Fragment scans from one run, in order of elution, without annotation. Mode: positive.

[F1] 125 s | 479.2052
over 50%: 153.8768,194.0617,197.0795,227.0862,229.1190,268.0657,281.1011,319.8081,354.0803,432.1323
20 to 50%: 107.0228,151.0387,185.0772,198.0881,209.0779,251.0811,251.1411,257.1052,283.1026,380.1380,387.2522,422.0767

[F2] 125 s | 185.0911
over 50%: 125.0596,153.0590,183.1001
20 to 50%: 97.9707,107.0331,110.0392,111.0478,111.1086,112.9602,123.0801,128.9393,139.0383,141.9613,154.0694,154.1756,163.0065,168.9829
5 to 20%: 147.1195,147.1364,154.1954
up to 5%: 121.0836

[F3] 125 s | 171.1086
over 50%: 169.0503
20 to 50%: 97.0236,111.0038,116.9177,128.9882,130.0104,132.0080,141.0901,150.0596,155.1061,168.9777
5 to 20%: 77.8942,142.9851,146.1146

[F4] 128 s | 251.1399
over 50%: 128.9890,147.0784,213.0105,231.0479,232.0806,249.0828
20 to 50%: 172.0545,238.0147

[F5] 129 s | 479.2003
over 50%: 185.0813,281.1030
20 to 50%: 115.0400,133.0504,137.0595,197.1006,209.0800,219.1124,227.0922,299.1089,300.0786,311.1148,346.1786,386.0861
5 to 20%: 91.0629,210.0907,285.1636,295.1212,312.1129,381.6606,430.7228,479.1938

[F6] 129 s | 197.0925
over 50%: 125.0663,176.0821,182.0578,185.9070,195.0837,195.1032
20 to 50%: 109.0333,110.0748,122.0358,126.0608,136.0794,137.0559,149.0229,151.0416,157.1077,170.9781,179.0687,181.0899,184.0529,190.9965,195.0398,195.1803

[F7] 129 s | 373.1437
over 50%: 93.0544,125.0952,167.0071,180.0255,200.1888,203.1533,206.1254,242.0569,242.1436,281.1439,314.0687,371.0108,371.1628
20 to 50%: 312.1671

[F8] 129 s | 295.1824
over 50%: 135.0435,160.1353
20 to 50%: 99.0076,114.0903,136.0807,139.0246,143.0922,161.0963,161.1367,165.0506,167.0662,186.0590,194.0920,197.0867,198.8844,207.0608,217.1139,257.2460,268.0755,279.1154,293.2439,295.1827

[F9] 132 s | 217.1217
over 50%: 99.0432,118.0783,121.0617,137.0606,144.0795,149.0107,166.0543,174.9931,194.0448,196.0627,197.1118,199.0949,215.1857
20 to 50%: 95.0461,182.0846,203.2611

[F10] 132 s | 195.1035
over 50%: 123.0470,125.0582,160.0523,162.0525
20 to 50%: 107.0517,131.0859,151.0385,151.0632,163.9810,174.9879,176.9334,181.0469,193.0813

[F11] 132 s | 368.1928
over 50%: 110.0727,137.0582,181.0656,219.0123,225.1182,227.0722,244.7487,272.0982,277.0280,279.1353,299.0452,308.1157,309.1400,325.0862,329.0559,366.1191
20 to 50%: 147.9437,208.0671,306.2671,307.1279,312.9376,339.2085

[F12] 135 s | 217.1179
over 50%: 109.0666,174.9906,177.0103,183.1039,191.0267,192.9017,194.8496,198.1442,199.0978
20 to 50%: 132.0995

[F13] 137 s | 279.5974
over 50%: 259.0659
20 to 50%: 116.9414,124.0778,130.9469,135.1151,152.0406,180.0333,181.0495,189.0185,203.1277,207.0205,208.0727,217.1079,219.0649,221.0713,229.1671,233.0790,240.0545,259.1642,269.0636,273.1167,277.2101

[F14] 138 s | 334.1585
over 50%: 167.0725,188.0738
20 to 50%: 118.0644,122.0408,123.0437,134.0070,137.0559,146.0639,155.1011,157.0702,161.0684,199.0723,204.0647,205.0994,226.1118,255.0891,265.0407,267.0369,268.0721,271.0966,289.0872,316.0466

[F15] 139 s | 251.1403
over 50%: 162.0855,176.0531,183.0150,207.0996,232.0715,233.0822,238.0823
20 to 50%: 91.0990,122.9389,125.0618,139.0201,142.9899,147.0857,158.0095,179.0069,197.9957,201.0936,205.1380,214.1099,217.0816,232.1292
5 to 20%: 150.8627

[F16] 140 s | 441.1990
over 50%: 107.9657,115.0894,175.1142,185.0045,193.0896,206.1025,207.1438,221.0786,227.0902,251.1253,259.7893,263.1650,271.0553,273.1398,291.0328,293.0973,378.2856,384.1956,399.2091,401.3033,419.3662,433.9254

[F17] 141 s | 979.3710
over 50%: 501.1519
20 to 50%: 245.1006,275.0870,279.0388,291.0909,292.0862,297.1313,317.1161,342.1322,344.8542,365.0726,392.9751,440.0657,467.2067,513.3247,589.1259,595.1890,655.9814,693.2141,822.8185,845.0471,922.0113

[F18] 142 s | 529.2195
over 50%: 163.0699,179.8972,204.1416,211.0689,212.0850,225.1152,311.1376,329.0486,335.1376,347.0899,348.2217,365.0536,385.9413,459.2017,508.2603,523.4514,527.1459,527.2117
20 to 50%: 205.0468,312.1213,341.1611,393.4644

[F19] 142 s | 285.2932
over 50%: 283.1179,283.1548
20 to 50%: 99.0392,103.0580,121.1011,145.0101,161.0938,168.1096,173.8734,183.0418,187.0701,222.1629,243.2351,244.2663,244.9941,247.1330,283.0858
5 to 20%: 239.7895,268.2677,283.2667

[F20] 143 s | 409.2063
over 50%: 116.9500,124.0379,145.0174,171.1195,245.2253,249.0766,275.1234,278.1521,279.1852,289.0536,303.0783,319.0327,345.1907,353.1710,376.1367,391.1641,393.0502
20 to 50%: 156.0767,303.0263,357.1163,407.2856,407.6913

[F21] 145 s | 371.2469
over 50%: 121.0879,189.1307,221.0579,227.0902,229.1431,233.1094,239.0597,246.9860,251.0149,278.1254,297.1553,306.0859,310.0258,311.1481,314.1744,326.1526,328.1720,351.1504,354.2075,369.0999,369.2031,369.2634

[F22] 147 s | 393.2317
over 50%: 120.0810,149.0226,167.0327,187.0727,189.1033,200.0928,209.0728,232.1471,236.0506,244.0765,306.0231,321.0974,333.1291,334.1181,354.9493,356.1426,363.1092,391.0914,391.1977
20 to 50%: 250.1202,293.1754,390.6547

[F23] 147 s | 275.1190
over 50%: 202.0868
20 to 50%: 130.0648,159.0925,188.0717,241.1375,258.0743
5 to 20%: 118.0696,133.0733,144.0268,144.1224,155.0696,167.0599,168.0826,170.8297,184.0711,185.1560,187.0945,194.8689,203.0890,228.0207,229.0978,256.0594

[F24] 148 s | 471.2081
over 50%: 165.0172,167.0378,167.0687,243.0143,243.0888,267.0987,283.1594,357.2213,416.1040,419.7125,469.1641
20 to 50%: 151.0411,176.1189,211.1527,267.1280,283.2565,301.0823,351.8629,370.2046,450.1799,457.9614,469.6573

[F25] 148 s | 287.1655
over 50%: 98.9739,151.1120,156.0368,182.1624,195.1023,211.0964,235.9131,250.1076,285.2833
20 to 50%: 105.0677,123.0447,156.0990,158.9940,161.0659,167.0687,213.1120,219.1741,220.9632,226.0237,268.1861,271.1338,285.1318

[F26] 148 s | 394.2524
over 50%: 127.0390,167.0635,192.9595,199.1678,209.0755,210.0870,225.0345,233.0121,239.1150,255.1622,265.0601,278.1120,279.1518,280.1668,306.1345,321.0975,332.2329,347.0045,347.1491,359.1648,362.1315,391.9932

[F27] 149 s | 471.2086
over 50%: 106.0492,210.0784,221.0875,263.1230,283.1446,327.1957,410.1017,432.7654,450.4588,461.2595,468.2440,469.1734
20 to 50%: 129.0500,213.0860,224.1101,261.1543,284.1609,315.0392,339.1864,339.2194,390.1476,442.1430

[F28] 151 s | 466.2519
over 50%: 129.0973,177.0499,183.1523,193.0952,193.1394,194.0532,215.1069,281.1439,283.1093,283.1531,288.1476,305.1432,319.7832,392.0899,409.1660,421.1410,422.1095,423.2141,429.1837,437.2607,464.1492,464.7196

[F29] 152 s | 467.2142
over 50%: 110.0351,133.0321,136.0759,151.0436,159.1221,193.8176,225.0765,229.9029,239.7557,241.1320,269.1388,274.0352,281.1339,283.1629,286.1444,288.1645,329.1101,355.2271,371.1513,412.9763,464.6810,465.2517

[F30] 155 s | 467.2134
over 50%: 114.9656,135.0040,136.0582,163.0775,171.1420,241.0236,243.0482,267.1573,273.1068,283.1512,295.0833,328.8824,337.1734,376.1518,389.2635,391.6859,410.1787,425.2386,433.3243,452.0396,464.8780,465.0668

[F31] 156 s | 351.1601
over 50%: 115.0252,120.0782,124.9904,129.1042,135.0479,137.0767,141.1041,168.9387,177.1265,185.0422,209.1130,239.2995,305.1115,310.0606,310.1342,312.8492,317.2098,319.0927,333.2891,349.1801
20 to 50%: 291.1208

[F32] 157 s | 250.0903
over 50%: 113.9712,148.0598,155.9721,184.0581,191.1044,193.0037,193.0617,215.1242,235.0945,235.8243
20 to 50%: 97.0313,143.1087,175.0430,188.1220,189.0211,194.0668,203.0424,204.0731,207.0490,231.1293,233.1092,233.1426

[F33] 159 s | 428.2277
over 50%: 104.1113,125.0010,184.0719,186.0807,241.0764,312.0547
20 to 50%: 91.0554,123.0470,129.1044,136.0699,211.1066,219.1511,225.0556,233.1521,277.0679,323.2446,324.1433,339.1206,351.2066,356.0829,425.7686,426.3185

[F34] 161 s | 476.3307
over 50%: 459.2824
20 to 50%: 238.0730,262.1393,266.1402,291.1856,303.0643,320.9086,391.1191,409.2437,435.2155
5 to 20%: 123.1662,133.0917,151.0338,168.0502,302.0384,305.0840,309.0560,317.1337,373.1320,425.2265,432.1446,458.7412

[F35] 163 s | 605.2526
over 50%: 148.8601,223.1043,270.1355,315.0994,324.1575,325.0647,353.1111,360.1274,363.1436,418.0307,421.1737,440.1702,455.2571,521.6819,553.2685,564.8011,568.1214,596.3355,598.6656,602.2051,602.6797,603.2074

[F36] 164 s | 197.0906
over 50%: 137.0536,158.9690,174.0336,180.9880,195.0941
20 to 50%: 137.1794

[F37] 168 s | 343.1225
over 50%: 181.0497,199.0597
20 to 50%: 109.0915,121.0661,122.0732,137.0606,140.0496,166.0646,167.0611,169.1408,175.0775,182.0552,203.0428,215.0049,223.0301,265.0928,303.0888,304.0943,312.0582,327.0915,341.1575,341.1933

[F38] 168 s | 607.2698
over 50%: 321.1348,453.1578,605.2172
20 to 50%: 98.0949,123.0470,188.0814,199.1427,203.1364,237.1559,270.0538,297.1589,304.9139,317.1234,339.0987,390.8242,401.1082,425.1406,427.1043,452.4591,519.1851,599.5815,605.3307

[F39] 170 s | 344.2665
over 50%: 181.0506,342.2453
20 to 50%: 97.0295,111.0877,123.1177,133.0505,140.0850,143.0661,169.0477,191.0736,198.0742,212.1141,223.1966,246.1487,252.1452,266.9852,289.1282,291.1281,299.0935,301.0585,319.2036,342.1251

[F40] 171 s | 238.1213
over 50%: 120.0815,192.1001,219.1057
20 to 50%: 166.0800,178.0231,181.1246,186.0889,189.0953,193.1047,194.1114,197.0867,200.0339,212.0648,214.1478,217.0934,219.1773,220.1017,221.1113,221.8161,222.0830
5 to 20%: 214.1187,217.7742

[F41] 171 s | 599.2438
over 50%: 110.9765,121.0661,127.0392,151.0412,167.0694,197.1342,204.9927,208.0729,225.0526,225.0896,249.1080,253.0813,260.1007,275.0641,328.1253,341.1282,354.2040,355.1184,399.1536,535.8403,597.2301,597.7360

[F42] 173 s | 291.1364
over 50%: 160.1349
20 to 50%: 81.9106,98.0969,114.9614,135.0713,137.0583,140.1038,144.0772,146.1219,161.0560,181.0467,183.0501,190.2465,195.1387,204.9985,212.1431,237.1437,251.0435,267.0633,271.1669,289.1485,289.1771

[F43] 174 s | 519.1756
over 50%: 95.0112,144.1177,155.0641,157.0953,167.0637,181.0553,191.0048,218.0562,219.1036,229.1432,257.1787,268.1082,285.3540,289.1214,303.2135,397.1166,423.1774,433.4780,443.1146,514.4890,517.0878,517.4951

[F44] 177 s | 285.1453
over 50%: 95.0519,123.0403,125.0551,127.0862,153.0681,198.1077,207.1352,225.1081,280.9470,283.1460
20 to 50%: 113.0680,116.9349,121.1011,147.9825,158.1496,223.2410,237.9994,243.2351,244.1792,249.1487,265.1996,265.2611

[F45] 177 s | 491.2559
over 50%: 102.0564,159.1271,163.0725,166.0850,177.0949,183.1011,213.0076,219.0888,253.1192,261.1061,265.1121,267.1574,279.1353,289.0874,296.1521,315.1523,345.1862,360.1840,361.2158,373.2206,419.1209,483.2842

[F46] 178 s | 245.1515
over 50%: 107.0866,125.0971,129.0748,134.0185,151.1022,171.1019,175.0536,179.9906,181.1217,183.1010,185.1424,185.1641,201.1442,207.1350,211.1424,225.1330,226.1464,227.1298,228.1048,229.1369,229.2153
20 to 50%: 179.1053

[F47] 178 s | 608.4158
over 50%: 143.1183,256.0562,267.1551,353.2109,531.9221,547.3392,591.3578,592.3583
20 to 50%: 181.0502,206.1081,221.1337,259.3018,262.1199,293.0971,340.1325,367.1955,368.2123,412.0907,460.2298,503.5958,543.1013,562.3345

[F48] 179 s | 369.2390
over 50%: 367.2093
20 to 50%: 141.0900,150.8650,159.0818,161.0583,177.0604,205.1207,207.0663,207.1035,216.1207,243.1694,269.1712,294.0894,306.0057,315.1874,333.2130,350.1850,351.2211,351.3479,354.2373,359.0629,367.1675

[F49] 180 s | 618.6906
over 50%: 123.0513,171.1185,201.1245,240.1316,257.0731,289.1042,300.0887,354.1100,376.7503,411.7071,513.7033,513.9018,517.1099,517.4995,571.2014,575.3538,578.1641,579.2844,596.3788,604.7427,615.3173,616.1252

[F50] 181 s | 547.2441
over 50%: 267.1588,285.1366,517.0555,544.2521
20 to 50%: 151.0362,181.1217,265.1476,272.1013,288.1338,295.1210,300.0783,321.1724,365.1789,375.1798,415.1140,419.1786,466.1489,490.2828,499.6824,521.8543,535.1168,540.4656

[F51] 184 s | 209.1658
over 50%: 107.0496,110.0351,118.0437,127.1109,133.1032,135.0781,147.0446,148.0430,149.0617,149.0811,150.0425,151.1121,155.0739,169.0449,173.1342,174.9958,177.0446,190.1283,193.0481,198.0965,207.0665,207.1438

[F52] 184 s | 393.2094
over 50%: 123.0450,137.0582,177.0499,302.0951,344.2041,383.6615
20 to 50%: 103.0641,147.0446,149.0204,174.1307,209.0845,221.1201,223.1251,226.0807,250.1077,265.0894,269.0604,301.0963,341.2016,349.1917,390.6903,391.1770

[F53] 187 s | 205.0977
over 50%: 115.0527,121.0595,155.0442,173.0595,190.0625
20 to 50%: 77.0062,119.0491,127.0605,129.0659,130.0445,133.0252,144.0556,144.9863,145.0643,147.0447,147.0737,158.0696,174.0678,175.0397,188.0159
5 to 20%: 186.9613

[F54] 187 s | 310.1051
over 50%: 209.0242,211.0820,219.0977,228.0630,263.1005,277.8469,281.0905,293.2133,308.1580
20 to 50%: 136.1697,138.0993,149.0691,219.0712,223.0538,225.1093,226.0868,230.0780,251.9966,255.0258,269.0768,293.1758,294.1170

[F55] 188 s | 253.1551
over 50%: 107.0188,121.0639,135.1175,147.0061,149.1347,169.0587,170.1283,181.0603,185.0479,189.1281,205.0526,205.0782,207.1043,208.0769,211.0958,217.8388,218.1267,219.1095,233.0792,235.0674,236.1854,251.1664

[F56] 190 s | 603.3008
over 50%: 209.0505,227.0605,415.1635,416.1617
20 to 50%: 95.0772,105.0719,181.0509,184.0503,191.0735,205.0887,228.0675,235.1030,245.0714,247.0826,255.0799,309.1681,401.1693,414.2431,417.1930,558.0347,577.3131,600.2200

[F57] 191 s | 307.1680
over 50%: 84.0861,202.1051,217.1637,229.1527,249.1519,263.1628,268.1012,282.6975,288.1982,289.1504,294.0861,305.1313,305.1552
20 to 50%: 164.0702,191.0707,192.0650,205.0809,235.1283,263.0165,263.0843,273.1135,302.1470

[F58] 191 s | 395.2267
over 50%: 160.0850,173.0583,218.9916,234.9818,242.0692,274.0813,277.0412,283.1461,293.1415,323.1442,329.1136,331.1204,346.0934,362.2264,362.7265,375.1106,375.1723,393.2018,393.2536
20 to 50%: 150.8895,227.0722,260.1455

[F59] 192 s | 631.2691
over 50%: 116.0671,127.0907,134.1799,204.1302,259.1034,268.0722,295.1006,309.1785,311.1201,315.1205,347.2234,351.1840,389.1263,432.0164,439.1811,445.1470,464.2220,530.0010,544.9211,568.2066,600.7659,629.2404

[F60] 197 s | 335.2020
over 50%: 133.0687,140.9695,151.0974,154.0965,164.0957,181.0509,184.0772,185.0802,253.1793,253.9526,257.0604,263.2069,266.1532,278.1718,283.1996,288.9926,291.1516,313.0854,316.8326,317.0771,333.1005,333.1732

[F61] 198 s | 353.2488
over 50%: 322.7116,335.1924,351.1786
20 to 50%: 178.0098,181.0496,187.1518,206.8289,206.9377,229.1161,232.9516,233.1186,267.0436,277.1440,295.1588,306.1448,318.9155,330.1435,331.0879,333.2096,335.2177,335.2289,345.6530

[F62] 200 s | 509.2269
over 50%: 181.0501,233.0852,507.2154,507.2671
20 to 50%: 115.0404,125.0618,140.0462,142.0301,199.0921,230.1263,231.0631,258.1178,276.9420,279.0623,279.1679,280.1071,286.0974,313.0891,333.1879,343.0643,343.1014,362.2000

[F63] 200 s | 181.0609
over 50%: 156.1378
20 to 50%: 152.1143,155.0665,163.0980
5 to 20%: 123.0426,128.0055,137.0210,141.9613,143.9625

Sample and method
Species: Homo sapiens
Instrument: maXis
Study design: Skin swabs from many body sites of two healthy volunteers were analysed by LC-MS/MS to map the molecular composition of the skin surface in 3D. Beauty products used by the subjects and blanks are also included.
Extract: ethanol-water (1:1)
Method: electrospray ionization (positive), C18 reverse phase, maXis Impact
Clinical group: healthy
Material: skin swab
Title: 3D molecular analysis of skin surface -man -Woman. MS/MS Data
